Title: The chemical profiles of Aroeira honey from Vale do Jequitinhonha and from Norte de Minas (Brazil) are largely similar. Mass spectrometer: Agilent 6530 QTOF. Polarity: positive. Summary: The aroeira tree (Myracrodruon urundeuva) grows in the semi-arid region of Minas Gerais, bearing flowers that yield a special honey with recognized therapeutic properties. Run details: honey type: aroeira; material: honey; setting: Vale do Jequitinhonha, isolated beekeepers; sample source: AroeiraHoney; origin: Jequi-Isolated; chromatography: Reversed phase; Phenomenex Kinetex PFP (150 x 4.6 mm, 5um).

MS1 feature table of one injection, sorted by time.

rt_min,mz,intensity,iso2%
6.57,388.078,8.5e2,-
6.57,218.112,8.3e2,-
6.58,162.090,2.8e3,-
6.58,699.231,1.3e3,-
6.58,293.177,1.2e3,-
6.58,150.092,1.1e3,-
6.58,709.189,8.9e2,-
6.58,261.042,8.5e2,-
6.59,109.028,9.4e2,-
6.59,204.101,9.3e2,-
6.60,133.084,1.4e3,-
6.60,104.009,8.8e2,-
6.60,264.575,8.7e2,-
6.61,405.172,1.4e3,-
6.61,135.092,1.2e3,-
6.61,298.129,1.2e3,-
6.61,279.159,1.2e3,-
6.61,202.087,1.1e3,-
6.61,731.174,1.0e3,-
6.61,262.107,9.1e2,-
6.61,228.102,9.1e2,-
6.61,332.111,3.0e3,-
6.61,693.218,2.3e3,-
6.61,529.152,1.5e3,-
6.61,387.162,1.5e3,-
6.61,470.166,1.4e3,-
6.61,163.122,1.3e3,-
6.61,553.149,9.7e2,-
6.61,268.119,8.2e2,-
6.62,250.039,1.8e3,-
6.62,382.059,1.7e3,-
6.62,544.109,1.3e3,-
6.62,518.212,1.3e3,-
6.62,333.110,1.3e3,-
6.62,101.039,1.2e3,-
6.62,104.106,1.1e3,-
6.62,257.979,9.6e2,-
6.62,569.115,9.2e2,-
6.62,855.270,8.7e2,-
6.63,528.146,2.3e3,-
6.63,520.205,2.1e3,-
6.63,391.285,1.4e3,-
6.63,542.187,1.2e3,-
6.63,572.138,1.1e3,-
6.63,314.102,9.5e2,-
6.63,387.085,8.5e2,-
6.64,255.983,2.8e3,-
6.64,353.135,2.2e3,-
6.64,391.096,1.9e3,-
6.64,354.134,1.1e3,-
6.64,454.174,1.1e3,-
6.64,117.057,1.0e3,-
6.64,467.092,1.0e3,-
6.64,694.220,9.2e2,-
6.64,554.151,8.9e2,-
6.64,556.172,8.9e2,-
6.64,734.190,8.4e2,-
6.65,276.056,1.9e3,-
6.65,339.105,1.7e3,-
6.65,264.057,1.4e3,-
6.65,230.078,1.1e3,-
6.65,317.982,9.9e2,-
6.65,451.110,9.0e2,-
6.66,323.995,9.6e2,-
6.66,299.114,2.7e3,-
6.66,527.158,8.5e2,-
6.67,392.096,1.1e3,-
6.67,405.175,8.6e2,-
6.68,401.193,1.2e3,-
6.68,464.066,1.1e3,-
6.68,228.107,8.8e2,-
6.69,140.957,1.2e3,-
6.69,112.040,1.1e3,-
6.70,156.078,8.8e2,-
6.71,274.116,1.1e3,-
6.72,190.086,8.9e2,-
6.72,151.033,8.8e2,-
6.73,242.101,2.7e3,-
6.73,220.118,2.2e3,-
6.73,299.112,1.2e3,-
6.73,144.102,1.0e3,-
6.74,123.118,1.0e3,-
6.74,112.974,9.1e2,-
6.74,180.974,8.2e2,-
6.75,401.190,1.4e3,-
6.75,108.081,1.0e3,-
6.76,162.130,1.6e3,-
6.77,245.075,9.9e2,-
6.77,261.045,8.2e2,-
6.77,126.949,1.0e3,-
6.78,109.029,8.5e2,-
6.78,393.206,8.5e2,-
6.79,104.010,8.4e2,-
6.79,201.125,8.2e2,-
6.80,446.202,2.1e3,-
6.80,382.147,1.0e3,-
6.80,102.945,9.6e2,-
6.80,234.908,8.9e2,-
6.81,124.039,1.1e3,-
6.81,409.159,8.6e2,-
6.82,138.964,1.8e3,-
6.82,449.116,1.3e3,-
6.82,111.046,8.4e2,-
6.82,122.053,8.2e2,-
6.82,265.024,1.2e3,-
6.82,273.183,1.1e3,-
6.82,179.073,8.7e2,-
6.82,134.094,8.6e2,-
6.83,231.082,1.1e3,-
6.83,375.127,8.2e2,-
6.84,342.107,2.1e3,-
6.84,258.125,1.2e3,-
6.84,234.148,1.1e3,-
6.85,230.129,2.8e3,-
6.85,241.946,2.4e3,-
6.85,501.160,2.0e3,-
6.85,137.059,9.1e2,-
6.86,414.268,8.7e2,-
6.86,112.009,8.5e2,-
6.87,191.118,2.3e3,-
6.87,113.964,2.1e3,-
6.87,173.107,1.3e3,-
6.87,148.076,1.1e3,-
6.87,150.115,1.0e3,-
6.87,111.046,9.8e2,-
6.88,298.129,2.6e3,-
6.88,157.076,1.5e3,-
6.88,262.106,1.2e3,-
6.88,234.113,1.1e3,-
6.88,176.095,8.7e2,-
6.88,313.179,8.4e2,-
6.89,107.072,1.6e3,-
6.89,126.968,1.2e3,-
6.89,219.049,8.9e2,-
6.90,221.093,2.3e3,-
6.90,120.047,1.2e3,-
6.90,273.187,9.3e2,-
6.91,146.061,2.7e3,-
6.91,132.045,2.6e3,-
6.91,264.125,1.9e3,-
6.91,192.066,1.1e3,-
6.91,190.085,9.6e2,-
6.91,121.101,8.9e2,-
6.91,174.992,8.3e2,-
6.92,140.957,1.6e3,-
6.92,118.066,1.5e3,-
6.92,127.074,9.6e2,-
6.92,188.071,9.3e2,-
6.92,339.155,9.1e2,-
6.92,243.128,8.2e2,-
6.93,194.117,2.8e3,-
6.93,141.959,1.6e3,-
6.93,122.055,1.2e3,-
6.93,108.915,8.4e2,-
6.93,401.194,1.4e3,-
6.93,135.043,1.0e3,-
6.93,105.034,9.1e2,-
6.93,309.124,9.0e2,-
6.94,363.115,1.1e3,-
6.95,151.029,8.4e2,-
6.96,390.181,2.0e3,-
6.96,337.141,1.2e3,-
6.96,294.134,9.4e2,-
6.97,543.182,2.2e3,-
6.97,441.802,1.2e3,-
6.97,414.271,1.0e3,-
6.98,123.118,1.4e3,-
6.98,207.032,1.2e3,-
6.98,264.128,1.1e3,-
6.98,165.902,8.2e2,-
6.99,176.072,8.9e2,-
7.00,175.920,1.2e3,-
7.00,216.981,1.0e3,-
7.01,241.944,2.4e3,-
7.01,113.001,1.1e3,-
7.03,122.968,1.7e3,-
7.04,316.994,9.0e2,-
7.04,315.158,1.7e3,-
7.04,134.893,1.6e3,-
7.04,116.932,1.5e3,-
7.04,273.184,8.8e2,-
7.04,326.160,8.7e2,-
7.04,441.298,8.3e2,-
7.05,185.110,1.4e3,-
7.05,382.149,1.2e3,-
7.05,154.977,1.0e3,-
7.05,303.149,8.9e2,-
7.05,120.046,8.5e2,-
7.06,121.029,2.7e3,-
7.06,317.116,9.4e2,-
7.06,233.136,9.2e2,-
7.06,115.931,8.7e2,-
7.06,116.071,8.3e2,-
7.07,393.297,1.2e3,-
7.07,279.157,1.1e3,-
7.07,258.125,8.5e2,-
7.08,133.065,9.7e2,-
7.09,126.949,9.2e2,-
7.09,245.076,8.2e2,-
7.09,289.156,1.5e3,-
